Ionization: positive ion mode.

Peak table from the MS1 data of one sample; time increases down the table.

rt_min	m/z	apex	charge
4.23	712.599	6.9e4	-
4.23	696.438	6.8e4	-
4.23	600.801	6.1e4	-
4.23	711.126	5.9e4	-
4.23	607.092	5.7e4	-
4.23	700.771	5.6e4	-
4.23	722.778	5.4e4	-
4.23	607.230	5.4e4	-
4.23	606.660	5.2e4	-
4.23	606.521	5.1e4	-
4.23	718.945	4.9e4	3
4.23	615.356	4.4e4	-
4.23	859.323	4.3e4	-
4.23	616.358	4.1e4	-
4.23	622.364	3.9e4	-
4.23	709.762	3.7e4	-
4.23	600.229	3.7e4	-
4.23	609.355	3.4e4	-
4.23	711.772	1.2e5	1
4.23	719.111	8.2e4	3
4.23	692.422	8.0e4	-
4.23	703.776	7.9e4	-
4.23	718.626	7.3e4	-
4.23	726.786	7.2e4	2
4.23	612.813	7.2e4	1
4.23	612.966	6.2e4	-
4.23	619.527	6.2e4	-
4.23	733.953	6.0e4	-
4.23	613.519	5.9e4	-
4.23	718.282	5.9e4	2
4.23	711.279	5.9e4	-
4.23	616.669	5.8e4	-
4.23	712.418	5.8e4	2
4.23	716.271	5.7e4	-
4.23	724.423	5.6e4	-
4.23	606.374	5.5e4	-
4.23	618.815	5.5e4	-
4.23	620.364	5.3e4	-
4.23	615.965	5.3e4	-
4.23	720.280	5.2e4	-
4.23	606.231	5.1e4	-
4.23	607.657	4.9e4	-
4.23	625.119	4.8e4	-
4.23	617.513	4.4e4	-
4.23	611.811	4.1e4	-
4.23	720.924	3.6e4	-
4.24	631.678	7.9e4	-
4.24	625.245	7.9e4	-
4.24	725.632	6.8e4	-
4.24	726.624	6.8e4	-
4.24	612.664	6.6e4	-
4.24	725.791	6.6e4	-
4.24	625.820	6.3e4	-
4.24	616.512	5.6e4	-
4.24	733.137	5.4e4	-
4.24	613.658	5.2e4	-
4.24	718.448	4.9e4	3
4.24	733.289	4.7e4	2
4.24	610.233	4.4e4	-
4.24	629.243	4.0e4	-
4.24	635.673	3.9e4	-
4.24	639.385	3.8e4	-
4.24	556.340	3.1e4	-
4.24	638.392	7.4e4	-
4.24	625.953	7.1e4	-
4.24	630.978	6.7e4	-
4.24	741.124	6.3e4	3
4.24	632.387	6.2e4	-
4.24	618.969	6.1e4	-
4.24	630.827	6.0e4	-
4.24	622.820	6.0e4	-
4.24	734.779	5.7e4	-
4.24	632.242	5.1e4	-
4.24	626.515	4.9e4	-
4.24	619.103	4.8e4	-
4.24	740.298	4.1e4	-
4.24	658.385	4.0e4	-
4.24	637.677	3.9e4	-
4.24	734.617	3.9e4	-
4.24	643.979	3.7e4	-
4.24	636.977	3.5e4	-
4.24	624.541	3.3e4	-
4.24	638.224	3.2e4	-
4.24	649.379	3.2e4	-
4.24	641.525	3.0e4	-
4.24	735.432	2.6e4	-
4.25	637.828	7.5e4	-
4.25	637.967	7.1e4	-
4.25	631.533	6.7e4	1
4.25	644.112	6.2e4	-
4.25	741.289	6.0e4	1
4.25	644.405	5.3e4	-
4.25	644.819	5.2e4	-
4.25	645.374	4.6e4	-
4.25	748.799	4.1e4	-
4.25	645.526	4.0e4	-
4.25	628.669	4.0e4	-
4.25	579.334	4.0e4	-
4.25	755.964	3.9e4	-
4.25	745.439	3.9e4	-
